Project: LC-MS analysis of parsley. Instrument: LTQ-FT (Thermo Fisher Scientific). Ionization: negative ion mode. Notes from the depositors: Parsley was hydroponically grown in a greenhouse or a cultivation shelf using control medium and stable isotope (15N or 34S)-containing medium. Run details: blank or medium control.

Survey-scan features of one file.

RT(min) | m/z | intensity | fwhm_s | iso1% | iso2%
21.89 | 649.9948 | 1.4e3 | 49 | - | -
21.95 | 581.5656 | 1.7e3 | 14 | - | -
21.95 | 649.9842 | 1.5e3 | 11 | - | -
21.95 | 526.1807 | 1.4e3 | 19 | - | -
21.95 | 526.1905 | 1.2e3 | 28 | - | -
21.95 | 480.4240 | 1.2e3 | 17 | - | -
21.95 | 613.8728 | 1.1e3 | 11 | - | -
21.95 | 736.6478 | 1.0e3 | 11 | - | -
21.95 | 552.4868 | 9.1e2 | 17 | - | -
21.95 | 480.4321 | 8.1e2 | 32 | - | -
22.17 | 480.4361 | 8.5e2 | 18 | - | -
22.21 | 650.0223 | 1.5e3 | 29 | - | -
22.43 | 526.2138 | 1.6e3 | 32 | - | -
22.43 | 613.9078 | 1.2e3 | 32 | - | -
22.43 | 736.6932 | 1.1e3 | 27 | - | -
22.43 | 480.4547 | 1.0e3 | 8 | - | -
22.57 | 581.5856 | 2.0e3 | 26 | - | -
22.57 | 526.1963 | 1.8e3 | 16 | - | -
22.57 | 650.0086 | 1.7e3 | 45 | - | -
22.57 | 480.4420 | 1.4e3 | 26 | - | -
22.57 | 613.8947 | 1.3e3 | 19 | - | -
22.57 | 736.6717 | 1.2e3 | 49 | - | -
22.57 | 690.6316 | 1.1e3 | 51 | - | -
22.57 | 552.5073 | 1.0e3 | 26 | - | -
22.57 | 442.0077 | 9.2e2 | 45 | - | -
22.57 | 409.2647 | 8.0e2 | 25 | - | -
22.61 | 1381.2165 | 8.5e2 | 22 | - | -
22.79 | 581.6088 | 1.2e3 | 16 | - | -
22.89 | 581.5933 | 1.8e3 | 38 | - | -
22.89 | 526.2052 | 1.7e3 | 22 | - | -
22.89 | 613.9044 | 1.3e3 | 22 | - | -
22.89 | 480.4487 | 1.3e3 | 11 | - | -
22.89 | 736.6793 | 1.1e3 | 48 | - | -
22.89 | 690.6424 | 1.1e3 | 56 | - | -
22.89 | 552.5150 | 9.9e2 | 22 | - | -
22.89 | 442.0173 | 8.7e2 | 19 | - | -
23.02 | 581.6106 | 1.8e3 | 29 | - | -
23.02 | 526.2239 | 1.7e3 | 23 | - | -
23.02 | 650.0360 | 1.6e3 | 16 | - | -
23.02 | 613.9238 | 1.2e3 | 11 | - | -
23.02 | 736.7069 | 1.1e3 | 21 | - | -
23.11 | 581.6166 | 1.7e3 | 18 | - | -
23.11 | 480.4661 | 1.2e3 | 26 | - | -
23.11 | 409.2875 | 8.0e2 | 34 | - | -
23.16 | 581.5795 | 1.1e3 | 13 | - | -
23.16 | 526.1931 | 1.1e3 | 13 | - | -
23.16 | 480.4380 | 8.6e2 | 13 | - | -
23.19 | 526.2163 | 1.6e3 | 32 | - | -
23.19 | 1381.2670 | 9.2e2 | 15 | - | -
23.24 | 581.6022 | 1.7e3 | 29 | - | -
23.24 | 526.2099 | 1.2e3 | 26 | - | -
23.24 | 650.0228 | 1.2e3 | 26 | - | -
23.24 | 480.4591 | 1.2e3 | 37 | - | -
23.24 | 613.9156 | 1.1e3 | 12 | - | -
23.24 | 736.6930 | 1.1e3 | 12 | - | -
23.24 | 690.6506 | 9.9e2 | 18 | - | -
23.28 | 650.0284 | 1.6e3 | 21 | - | -
23.28 | 552.5275 | 9.0e2 | 53 | - | -
23.46 | 526.2376 | 1.6e3 | 39 | - | -
23.46 | 1381.3296 | 9.1e2 | 43 | - | -
23.50 | 552.5328 | 9.1e2 | 19 | - | -
23.59 | 650.0577 | 1.2e3 | 25 | - | -
23.59 | 613.9441 | 1.0e3 | 25 | - | -
23.63 | 581.6224 | 1.9e3 | 19 | - | -
23.63 | 526.2293 | 1.7e3 | 32 | - | -
23.63 | 650.0496 | 1.6e3 | 24 | - | -
23.63 | 480.4727 | 1.3e3 | 19 | - | -
23.63 | 613.9369 | 1.2e3 | 30 | - | -
23.63 | 736.7210 | 1.1e3 | 24 | - | -
23.63 | 690.6781 | 1.1e3 | 30 | - | -
23.63 | 552.5407 | 9.1e2 | 30 | - | -
23.63 | 1105.0672 | 8.1e2 | 29 | - | -
23.63 | 442.0356 | 8.0e2 | 16 | - | -
23.68 | 581.6300 | 1.7e3 | 48 | - | -
23.77 | 526.2160 | 1.2e3 | 46 | - | -
23.91 | 650.0346 | 1.4e3 | 24 | - | -
23.91 | 736.7039 | 9.8e2 | 24 | - | -
23.91 | 690.6607 | 8.7e2 | 24 | - | -
23.95 | 613.9216 | 9.4e2 | 46 | - | -
24.04 | 613.9074 | 1.1e3 | 31 | - | -
24.04 | 736.6848 | 1.0e3 | 31 | - | -
24.04 | 690.6432 | 1.0e3 | 29 | - | -
24.04 | 581.5876 | 9.6e2 | 13 | - | -
24.04 | 526.1954 | 9.5e2 | 17 | - | -
24.08 | 650.0170 | 1.5e3 | 31 | - | -
24.24 | 581.5983 | 1.6e3 | 40 | - | -
24.24 | 480.4478 | 1.1e3 | 47 | - | -
24.24 | 552.5164 | 1.1e3 | 96 | - | -
24.24 | 1105.0100 | 8.5e2 | 22 | - | -
24.32 | 581.6135 | 1.2e3 | 14 | - | -
24.42 | 581.5711 | 1.2e3 | 14 | - | -
24.42 | 526.1872 | 1.1e3 | 14 | - | -
24.42 | 649.9881 | 1.1e3 | 14 | - | -
24.42 | 736.6644 | 1.0e3 | 10 | - | -
24.42 | 480.4311 | 1.0e3 | 11 | - | -
24.42 | 613.8787 | 8.0e2 | 17 | - | -
24.46 | 581.5613 | 1.0e3 | 14 | - | -
24.46 | 526.1822 | 9.8e2 | 22 | - | -
24.46 | 526.1751 | 9.7e2 | 10 | - | -
24.46 | 480.4216 | 8.6e2 | 14 | - | -
24.46 | 526.1959 | 8.0e2 | 17 | - | -
24.51 | 581.5795 | 1.7e3 | 25 | - | -
24.51 | 526.1924 | 1.6e3 | 25 | - | -
24.51 | 649.9997 | 1.5e3 | 17 | - | -
24.51 | 552.5017 | 8.3e2 | 19 | - | -
24.60 | 526.2196 | 1.3e3 | 28 | - | -
24.60 | 581.6200 | 9.8e2 | 23 | - | -
24.75 | 581.6072 | 1.5e3 | 17 | - | -
24.75 | 526.2137 | 1.5e3 | 20 | - | -
24.75 | 480.4582 | 1.1e3 | 17 | - | -
24.75 | 613.9130 | 9.6e2 | 15 | - | -
24.75 | 1017.3144 | 8.2e2 | 15 | 97 | -
24.85 | 442.0123 | 8.3e2 | 41 | - | -
24.89 | 1104.9899 | 8.5e2 | 41 | - | -
24.94 | 581.5809 | 1.7e3 | 27 | - | -
24.94 | 526.1934 | 1.6e3 | 32 | - | -
24.94 | 650.0001 | 1.5e3 | 27 | - | -
24.94 | 480.4391 | 1.2e3 | 29 | - | -
24.94 | 613.8928 | 1.2e3 | 50 | - | -
24.94 | 736.6649 | 1.1e3 | 20 | - | -
24.94 | 690.6246 | 1.0e3 | 20 | - | -
24.94 | 1381.2112 | 9.7e2 | 27 | - | -
24.94 | 552.5025 | 8.8e2 | 32 | - | -
24.99 | 650.0201 | 1.4e3 | 31 | - | -
25.14 | 613.8700 | 1.0e3 | 13 | - | -
25.14 | 581.5549 | 8.3e2 | 18 | - | -
25.14 | 480.4238 | 8.2e2 | 18 | - | -
25.39 | 581.5983 | 1.7e3 | 21 | - | -
25.39 | 650.0180 | 1.5e3 | 21 | - | -
25.39 | 526.2091 | 1.5e3 | 18 | - | -
25.39 | 613.9081 | 1.2e3 | 18 | - | -
25.39 | 480.4525 | 1.1e3 | 21 | - | -
25.39 | 690.6443 | 9.7e2 | 18 | - | -
25.39 | 552.5190 | 9.2e2 | 18 | - | -
25.44 | 736.6873 | 1.1e3 | 14 | - | -
25.49 | 526.2287 | 1.1e3 | 27 | - | -
25.58 | 526.2202 | 1.6e3 | 42 | - | -
25.58 | 613.9237 | 1.2e3 | 24 | - | -
25.58 | 552.5310 | 9.9e2 | 21 | - | -
25.58 | 1105.0358 | 8.4e2 | 36 | - | -
25.64 | 480.4452 | 1.1e3 | 13 | - | -
25.64 | 690.6337 | 8.8e2 | 13 | - | -
25.69 | 736.7050 | 1.1e3 | 29 | - | -
25.69 | 690.6616 | 9.9e2 | 36 | - | -
25.75 | 581.6113 | 1.7e3 | 24 | - | -
25.75 | 480.4647 | 1.3e3 | 33 | - | -
25.75 | 1381.2839 | 8.6e2 | 33 | - | -
25.79 | 526.2232 | 1.3e3 | 15 | - | -
25.84 | 526.1971 | 1.6e3 | 27 | - | -
25.88 | 581.5892 | 1.8e3 | 14 | - | -
25.88 | 650.0109 | 1.6e3 | 36 | - | -
25.88 | 690.6356 | 1.2e3 | 30 | - | -
25.88 | 552.5099 | 9.7e2 | 34 | - | -
26.08 | 613.9311 | 1.0e3 | 15 | - | -
26.19 | 526.2034 | 1.8e3 | 13 | - | -
26.19 | 480.4469 | 1.3e3 | 16 | - | -
26.19 | 613.8995 | 1.3e3 | 33 | - | -
26.19 | 442.0118 | 8.8e2 | 39 | - | -
26.19 | 1104.9913 | 8.0e2 | 31 | - | -
26.24 | 736.6780 | 1.2e3 | 16 | - | -
26.35 | 552.5284 | 1.0e3 | 45 | - | -
26.35 | 1381.2694 | 8.3e2 | 30 | - | -
26.39 | 526.2311 | 1.4e3 | 33 | - | -
26.39 | 736.7155 | 9.7e2 | 11 | - | -
26.39 | 526.2380 | 9.4e2 | 26 | - | -
26.39 | 690.6709 | 9.3e2 | 38 | - | -
26.39 | 581.6138 | 9.0e2 | 30 | - | -
26.39 | 581.6302 | 8.6e2 | 32 | - | -
26.39 | 480.4722 | 8.6e2 | 14 | - | -
26.53 | 581.6425 | 1.3e3 | 20 | - | -
26.53 | 526.2497 | 1.0e3 | 11 | - | -
26.53 | 480.4885 | 8.8e2 | 17 | - | -
26.63 | 650.0142 | 1.2e3 | 10 | - | -
26.68 | 581.5857 | 1.0e3 | 16 | - | -
26.68 | 650.0039 | 9.7e2 | 16 | - | -
26.72 | 526.1987 | 1.2e3 | 21 | - | -
26.88 | 581.6070 | 1.9e3 | 33 | - | -
26.88 | 526.2159 | 1.6e3 | 32 | - | -
26.88 | 650.0301 | 1.6e3 | 33 | - | -
26.88 | 613.9177 | 1.4e3 | 29 | - | -
26.88 | 480.4597 | 1.2e3 | 21 | - | -
26.88 | 736.6990 | 1.1e3 | 24 | - | -
26.88 | 690.6560 | 1.1e3 | 74 | - | -
26.88 | 552.5262 | 1.0e3 | 24 | - | -
26.88 | 1381.2751 | 9.8e2 | 15 | - | -
26.88 | 442.0222 | 8.5e2 | 36 | - | -
26.97 | 552.5321 | 9.4e2 | 21 | - | -
27.07 | 526.2023 | 1.2e3 | 21 | - | -
27.07 | 526.1930 | 1.1e3 | 24 | - | -
27.12 | 581.6197 | 1.8e3 | 14 | - | -
27.12 | 526.2280 | 1.6e3 | 29 | - | -
27.12 | 552.5388 | 9.7e2 | 21 | - | -
27.17 | 526.2225 | 1.7e3 | 40 | - | -
27.17 | 650.0386 | 1.7e3 | 15 | - | -
27.17 | 613.9262 | 1.3e3 | 24 | - | -
27.17 | 480.4637 | 1.3e3 | 32 | - | -
27.17 | 442.0284 | 8.8e2 | 28 | - | -
27.21 | 1381.2493 | 9.0e2 | 51 | - | -
27.41 | 736.6873 | 1.2e3 | 17 | - | -
27.41 | 690.6441 | 1.1e3 | 54 | - | -
